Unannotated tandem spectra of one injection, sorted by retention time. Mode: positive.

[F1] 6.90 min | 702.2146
strong (>30%): 194.984 223.047 284.997 299.050 355.061 359.019
medium (5-30%): 225.026 300.051 341.007 356.061 357.059 371.093 429.082 509.452

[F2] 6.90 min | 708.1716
strong (>30%): 523.471 537.485 708.170
medium (5-30%): 194.986 300.050 301.048 355.059 356.063 357.057 358.060 361.016 524.470 538.487 564.502

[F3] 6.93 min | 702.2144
strong (>30%): 194.984 223.047 299.049 355.061 356.061 359.019
medium (5-30%): 225.028 281.039 284.996 357.060 371.093 429.083 509.455 563.502

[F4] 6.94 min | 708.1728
strong (>30%): 537.486 538.491 708.168
medium (5-30%): 95.056 109.074 194.984 299.246 356.065 357.055 358.058 523.471 524.476 563.502 564.501

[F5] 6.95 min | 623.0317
strong (>30%): 477.985 540.004 558.015 623.032
medium (5-30%): 289.932 331.944 351.951 393.964 413.970 415.966 455.982 457.978 475.990 541.007

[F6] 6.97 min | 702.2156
strong (>30%): 194.984
medium (5-30%): 223.046 284.999 299.049 355.061 356.062 359.018 509.454 510.459 563.501
weak (<5%): 195.987 225.026 429.083 531.437

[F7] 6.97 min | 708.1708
strong (>30%): 537.486 538.486
medium (5-30%): 95.057 109.074 194.985 299.243 357.064 523.465 524.472 539.489 563.498 564.503 565.516 708.171

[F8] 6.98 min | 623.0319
strong (>30%): 477.985 540.004 558.015 623.032
medium (5-30%): 289.931 331.944 351.952 393.963 413.972 415.967 455.982 457.979 475.990 541.007

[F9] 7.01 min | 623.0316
strong (>30%): 477.986 540.004 558.016 623.032
medium (5-30%): 289.930 331.944 351.951 393.963 413.971 415.966 455.983 457.978 475.990 541.006

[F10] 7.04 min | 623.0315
strong (>30%): 477.986 540.004 558.015 623.032
medium (5-30%): 289.931 331.945 351.952 393.963 413.971 415.966 455.983 457.979 475.989 541.007

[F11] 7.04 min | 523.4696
strong (>30%): 95.055 109.074 523.472
medium (5-30%): 71.053 81.038 83.054 85.071 97.070 111.092 123.090 137.109 151.124 165.140 207.192

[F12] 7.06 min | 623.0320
strong (>30%): 477.986 540.003 558.015 623.032
medium (5-30%): 289.931 331.944 351.950 393.963 413.972 415.966 455.983 457.978 475.990 541.007

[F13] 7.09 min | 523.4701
strong (>30%): 95.056 109.075 123.090 523.470
medium (5-30%): 67.020 69.034 71.054 81.039 83.054 85.070 111.089 125.107 151.125 225.202

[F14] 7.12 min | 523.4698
strong (>30%): 81.038 95.057 109.073 523.467
medium (5-30%): 69.037 83.054 85.072 96.060 97.071 123.090 137.108 151.125 521.248 521.320

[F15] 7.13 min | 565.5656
strong (>30%): 282.267 310.300
medium (5-30%): 281.283 283.270 299.294 309.315 311.304 312.310 327.326
weak (<5%): 284.275 300.298 328.330 563.380 565.567

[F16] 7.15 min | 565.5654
strong (>30%): 282.267 310.299
medium (5-30%): 281.284 283.269 284.274 299.293 309.315 311.303 327.327 328.329
weak (<5%): 300.296 312.307 563.376 565.567

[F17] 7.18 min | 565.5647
strong (>30%): 282.266 310.299
medium (5-30%): 281.282 283.269 299.295 309.315 311.303 327.326 328.330
weak (<5%): 284.279 300.298 312.306 565.564

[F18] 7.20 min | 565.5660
strong (>30%): 282.267 310.299
medium (5-30%): 281.282 283.270 299.293 309.315 311.303 327.326 328.329
weak (<5%): 284.274 300.296 312.308 565.564

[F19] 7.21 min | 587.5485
strong (>30%): 587.548
medium (5-30%): 558.013
weak (<5%): 393.962 437.181 475.193 476.176 531.252 584.265

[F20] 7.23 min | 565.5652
strong (>30%): 282.267 310.300
medium (5-30%): 281.283 283.271 299.294 309.316 311.303 327.326
weak (<5%): 284.276 300.297 312.305 328.328 565.572

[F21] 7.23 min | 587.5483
strong (>30%): 587.548
weak (<5%): 363.051 393.966 419.121 420.126 455.986 475.183 531.256 558.016 585.465

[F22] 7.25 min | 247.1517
strong (>30%): 124.061
medium (5-30%): 107.032 120.055 148.063 154.051 165.092
weak (<5%): 66.003 70.034 83.028 103.027 125.063 149.068 172.092 189.092

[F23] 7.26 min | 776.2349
strong (>30%): 223.047 299.050 355.061 356.062 359.020 371.093
medium (5-30%): 225.027 281.039 284.997 300.049 341.010 357.059 429.083 430.085

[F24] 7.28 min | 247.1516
strong (>30%): 124.061
medium (5-30%): 107.032 120.053 148.064 154.051 165.092
weak (<5%): 66.000 83.029 98.031 103.023 125.064 149.068

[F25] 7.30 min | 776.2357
strong (>30%): 223.046 299.050 355.061 356.063 359.019 371.092
medium (5-30%): 225.026 281.037 284.997 300.050 357.061 360.021 372.094 429.083

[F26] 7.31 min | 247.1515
strong (>30%): 124.061 148.063
medium (5-30%): 107.032 120.054 125.064 154.048 165.093
weak (<5%): 83.027 98.029 103.024 149.066 166.094 172.095 189.093

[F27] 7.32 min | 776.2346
strong (>30%): 299.050 355.061 356.060
medium (5-30%): 167.033 223.046 225.026 284.994 285.997 300.052 357.058 359.018 371.092 372.095 429.084

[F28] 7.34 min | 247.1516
strong (>30%): 124.061 148.064
medium (5-30%): 98.030 107.032 120.055 154.051 165.092
weak (<5%): 83.028 103.024 125.064 172.089

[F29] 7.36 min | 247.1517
strong (>30%): 124.061
medium (5-30%): 107.033 120.053 125.063 148.064 154.050 165.092
weak (<5%): 70.031 83.028 98.030 103.026 137.045 149.068 189.093

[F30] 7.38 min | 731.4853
strong (>30%): 194.984
medium (5-30%): 195.987 537.483 731.486
weak (<5%): 95.056 176.971 196.988 535.469 538.485 539.495 559.468 686.439 687.442 729.470

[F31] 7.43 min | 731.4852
strong (>30%): 194.984
medium (5-30%): 195.987 537.487 538.491 687.442 731.485
weak (<5%): 176.971 475.235 535.473 539.494 559.466 591.526 686.446 729.469

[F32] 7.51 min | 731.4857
strong (>30%): 194.984
medium (5-30%): 537.484 538.487 731.482
weak (<5%): 83.055 176.970 195.990 475.243 489.255 535.469 536.481 559.469 687.439 729.461

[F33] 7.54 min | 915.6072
strong (>30%): 915.607
medium (5-30%): 645.348 673.381
weak (<5%): 145.025 327.279 739.459 753.466

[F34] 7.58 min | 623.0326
strong (>30%): 477.985 540.004 558.015 623.032
medium (5-30%): 289.932 331.944 351.952 393.964 413.971 415.967 455.980 457.978 475.991 541.006

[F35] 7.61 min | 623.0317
strong (>30%): 477.986 540.004 558.015 623.032
medium (5-30%): 289.930 331.944 351.950 393.964 413.970 415.967 455.983 457.980 475.990 541.005

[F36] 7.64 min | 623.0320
strong (>30%): 477.985 540.004 558.015 623.031
medium (5-30%): 289.930 331.943 351.951 393.963 413.969 415.966 455.982 457.977 475.990 541.006

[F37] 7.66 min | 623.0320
strong (>30%): 477.985 540.004 558.016 623.031
medium (5-30%): 289.931 331.945 351.952 393.964 413.970 415.966 455.983 457.979 475.990 541.005

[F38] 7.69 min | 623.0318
strong (>30%): 477.985 540.004 558.016 623.031
medium (5-30%): 289.929 331.945 351.951 393.964 413.972 415.966 455.985 457.981 475.989 541.005

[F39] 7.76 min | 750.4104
strong (>30%): 709.382 710.386 711.383
medium (5-30%): 124.062 198.954 712.383
weak (<5%): 105.042 122.072 124.015 513.250 679.433 693.349 713.391 750.411

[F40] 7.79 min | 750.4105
strong (>30%): 709.382 710.385 711.383
medium (5-30%): 124.062 198.957 693.352 712.383
weak (<5%): 105.041 497.225 513.254 523.472 679.429 694.360 713.386

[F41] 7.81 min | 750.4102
strong (>30%): 709.382 710.386 711.383
medium (5-30%): 712.386 713.385
weak (<5%): 105.041 124.061 198.956 513.259 679.429 680.427 693.349 694.357 695.349

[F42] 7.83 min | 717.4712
strong (>30%): 194.984
medium (5-30%): 523.471 524.469 717.467
weak (<5%): 95.056 97.072 123.090 195.989 196.988 475.243 525.474 545.451 546.452 577.516

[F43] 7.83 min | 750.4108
strong (>30%): 709.383 710.386 711.382
medium (5-30%): 198.955 712.385
weak (<5%): 124.061 216.967 523.466 679.435 681.438 693.346 696.349 713.392 747.495

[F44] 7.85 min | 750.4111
strong (>30%): 709.382 710.387 711.383
medium (5-30%): 712.382
weak (<5%): 198.955 216.969 523.469 679.431 680.429 693.350 694.357 695.348 713.386

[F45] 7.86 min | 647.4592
strong (>30%): 647.457
medium (5-30%): 147.095 291.103 347.169 348.171 441.285 442.289 591.390 608.421
weak (<5%): 235.037 523.464 592.405 609.417 645.537

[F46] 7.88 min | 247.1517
strong (>30%): 124.061
medium (5-30%): 83.029 107.032 120.055 148.064 165.091
weak (<5%): 65.998 98.030 125.064 154.052 172.096 189.091

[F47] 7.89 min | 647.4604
strong (>30%): 647.459
medium (5-30%): 147.092 291.102 347.168 348.171 441.285 442.294 523.476 591.399 608.422 609.427
weak (<5%): 189.144 385.222 645.553

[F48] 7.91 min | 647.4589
strong (>30%): 647.458
medium (5-30%): 147.092 189.148 291.102 347.167 403.230 441.285 442.293 523.473 591.400 608.418 609.422
weak (<5%): 348.170 385.223

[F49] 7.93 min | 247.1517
strong (>30%): 124.061 148.063
medium (5-30%): 98.031 107.033 120.054 125.064 154.052 165.092
weak (<5%): 83.029 137.046 189.094

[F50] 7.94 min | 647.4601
strong (>30%): 647.461
medium (5-30%): 147.094 291.100 347.168 348.173 441.289 442.291 608.422 609.428 645.555
weak (<5%): 134.957 523.474 591.397 592.396

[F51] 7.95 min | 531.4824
strong (>30%): 531.483
medium (5-30%): 105.039 195.079
weak (<5%): 283.248 307.098

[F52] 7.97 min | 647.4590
strong (>30%): 647.460
medium (5-30%): 147.094 291.100 347.169 348.167 441.287 442.288 523.466 608.421
weak (<5%): 133.076 385.220 403.237 591.386 609.424

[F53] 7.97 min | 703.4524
strong (>30%): 194.984
medium (5-30%): 195.987 509.458 510.457 645.362 646.369 703.453
weak (<5%): 223.045 284.998 299.051 359.023 511.454 531.436 701.416

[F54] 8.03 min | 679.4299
strong (>30%): 679.431
medium (5-30%): 156.941 287.185 288.190 415.217 437.197 438.202 495.265 509.454
weak (<5%): 311.283 510.452 510.490 551.327 677.486

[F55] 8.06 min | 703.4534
strong (>30%): 194.984
medium (5-30%): 509.454 510.458 531.439 703.457
weak (<5%): 109.072 195.990 196.984 211.191 359.021 535.471 551.331

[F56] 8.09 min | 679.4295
strong (>30%): 679.429
medium (5-30%): 156.940 287.183 415.215 437.199 509.456
weak (<5%): 123.015 237.099 311.282 383.131 391.202 416.216 510.460 677.461

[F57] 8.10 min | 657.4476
strong (>30%): 134.957 523.469 545.452 546.458 657.446
medium (5-30%): 81.038 123.090 137.108 415.216 416.218 433.229 524.475 525.472 526.483

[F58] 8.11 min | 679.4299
strong (>30%): 679.429
medium (5-30%): 156.941 287.183 415.214 437.196 509.448
weak (<5%): 288.190 438.202 495.253 510.455 523.467 591.282 607.390 677.467

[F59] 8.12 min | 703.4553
strong (>30%): 194.984
medium (5-30%): 211.187 509.451 510.457 531.439 703.445
weak (<5%): 196.989 285.006 299.244 355.064 535.467 551.340 607.382

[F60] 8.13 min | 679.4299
strong (>30%): 679.430
medium (5-30%): 156.942 287.183 415.220 437.198 438.199 509.457 510.453
weak (<5%): 90.950 311.284 416.220 551.326 677.414

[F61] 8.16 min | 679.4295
strong (>30%): 679.430
medium (5-30%): 156.943 287.182 288.188 311.289 415.215 416.219 437.199 438.202 509.454 510.456
weak (<5%): 95.058 381.172 551.324

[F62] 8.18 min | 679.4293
strong (>30%): 679.426
medium (5-30%): 156.940 287.183 415.211 437.198 438.193 509.447
weak (<5%): 381.164 416.222 495.265

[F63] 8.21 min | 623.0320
strong (>30%): 477.985 540.004 558.016 623.032
medium (5-30%): 289.928 290.915 331.944 393.963 413.971 415.965 455.983 457.977 475.990 541.006

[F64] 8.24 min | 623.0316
strong (>30%): 477.985 540.004 558.015 623.032
medium (5-30%): 331.944 351.951 353.949 393.965 413.970 415.967 455.981 457.979 475.990 541.005

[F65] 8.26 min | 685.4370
strong (>30%): 685.437

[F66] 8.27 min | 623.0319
strong (>30%): 477.985 540.005 558.016 623.031
medium (5-30%): 289.932 331.944 351.953 393.964 413.970 415.966 455.981 457.978 475.989 541.008

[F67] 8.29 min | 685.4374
strong (>30%): 685.437

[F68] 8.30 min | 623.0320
strong (>30%): 477.986 540.005 623.031
medium (5-30%): 269.924 289.929 331.944 393.963 413.971 415.967 455.984 457.978 475.988 541.007 558.013

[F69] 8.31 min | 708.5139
strong (>30%): 495.262 551.326 552.329 607.391 608.394 663.454
medium (5-30%): 439.201 496.266 497.266 553.334 609.399 664.459 665.464
weak (<5%): 440.205

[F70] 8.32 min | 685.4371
strong (>30%): 685.437

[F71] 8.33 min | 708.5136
strong (>30%): 495.263 496.265 551.327 552.331 607.392 608.395 663.456
medium (5-30%): 439.199 497.271 553.331 609.395 664.455 665.466
weak (<5%): 537.483

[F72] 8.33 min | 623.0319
strong (>30%): 477.986 540.003 558.016 623.032
medium (5-30%): 269.926 331.944 351.948 393.963 413.971 415.966 455.982 457.982 475.992 541.003

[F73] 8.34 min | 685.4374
strong (>30%): 685.437

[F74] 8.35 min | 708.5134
strong (>30%): 495.263 496.267 551.326 552.330 607.391 608.394 663.453
medium (5-30%): 439.199 497.271 553.337 609.399 664.461 665.460
weak (<5%): 440.204

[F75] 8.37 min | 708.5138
strong (>30%): 495.263 551.326 552.331 607.391 608.393 663.454
medium (5-30%): 439.200 496.267 497.267 609.395 664.459 665.459
weak (<5%): 440.201 553.335

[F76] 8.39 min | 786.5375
strong (>30%): 105.042 122.070 124.061 495.264 551.327 607.390 663.454
medium (5-30%): 125.063 439.194 496.267 552.330 608.396 609.399 664.458

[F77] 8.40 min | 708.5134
strong (>30%): 495.263 551.327 552.330 607.392 608.394 663.455
medium (5-30%): 439.197 496.266 553.332 609.400 664.457 665.463
weak (<5%): 440.201 497.272

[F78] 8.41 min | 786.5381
strong (>30%): 105.041 124.061 495.263 551.327 607.391
medium (5-30%): 122.070 125.063 439.204 496.267 552.330 608.396 663.456 664.461
weak (<5%): 609.400

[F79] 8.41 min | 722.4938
strong (>30%): 685.437 686.440
medium (5-30%): 495.263 551.327 607.391 663.455
weak (<5%): 439.198 496.266 552.330 608.393 664.459 687.444 703.446

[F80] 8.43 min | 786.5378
strong (>30%): 105.041 122.070 124.061 495.263 551.327 607.392 663.454
medium (5-30%): 125.063 439.199 496.266 552.329 553.332 608.395 664.456

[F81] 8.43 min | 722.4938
strong (>30%): 685.437 686.440
medium (5-30%): 495.262 551.327 607.391 663.455
weak (<5%): 439.197 496.266 552.329 608.394 664.458 687.443 703.446

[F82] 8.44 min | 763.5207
strong (>30%): 101.042
medium (5-30%): 102.099 495.265 496.255 551.328 607.387 608.397 663.452
weak (<5%): 103.046 103.104 552.324 664.315 665.467

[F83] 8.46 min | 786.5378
strong (>30%): 105.041 122.070 124.061 495.263 551.328 607.390 663.455
medium (5-30%): 125.063 439.198 496.267 552.332 608.393 609.397 664.460

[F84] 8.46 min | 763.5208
strong (>30%): 101.042
medium (5-30%): 102.044 102.101 495.265 551.327 552.325 607.388 608.387 663.454 664.453 761.481
weak (<5%): 59.025 553.349 679.443

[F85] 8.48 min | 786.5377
strong (>30%): 105.042 122.070 124.061 495.263 551.327 607.391 663.455
medium (5-30%): 125.063 439.199 496.266 552.332 608.394 664.459 665.459

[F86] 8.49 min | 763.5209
strong (>30%): 101.042
medium (5-30%): 102.039 102.098 439.194 495.260 496.262 551.336 552.330 607.390 608.396 663.454
weak (<5%): 59.027 440.205

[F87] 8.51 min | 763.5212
strong (>30%): 101.042
medium (5-30%): 102.048 102.099 495.267 551.325 552.337 607.391 608.391 663.449 664.454 679.422
weak (<5%): 107.939 439.200 680.429

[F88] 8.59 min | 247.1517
strong (>30%): 124.061
medium (5-30%): 107.032 125.064 148.064 165.092
weak (<5%): 83.029 120.054 149.067 206.118

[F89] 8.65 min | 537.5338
strong (>30%): 282.267
medium (5-30%): 281.283 283.269 299.294
weak (<5%): 158.942 226.932 254.233 256.249 284.277 300.299 310.301 311.278 537.535

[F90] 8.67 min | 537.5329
strong (>30%): 282.267
medium (5-30%): 281.282 283.270 299.293 300.299
weak (<5%): 254.232 256.249 284.276 310.299 537.533

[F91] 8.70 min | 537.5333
strong (>30%): 282.266
medium (5-30%): 281.282 283.270 299.295
weak (<5%): 158.941 254.233 256.252 257.252 284.272 300.299 310.300 311.285 537.534

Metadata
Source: Staphylococcus sp.
MS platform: impact HD
Sample: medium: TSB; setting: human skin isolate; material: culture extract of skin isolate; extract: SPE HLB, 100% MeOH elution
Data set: Human Skin Microbiome Isolates
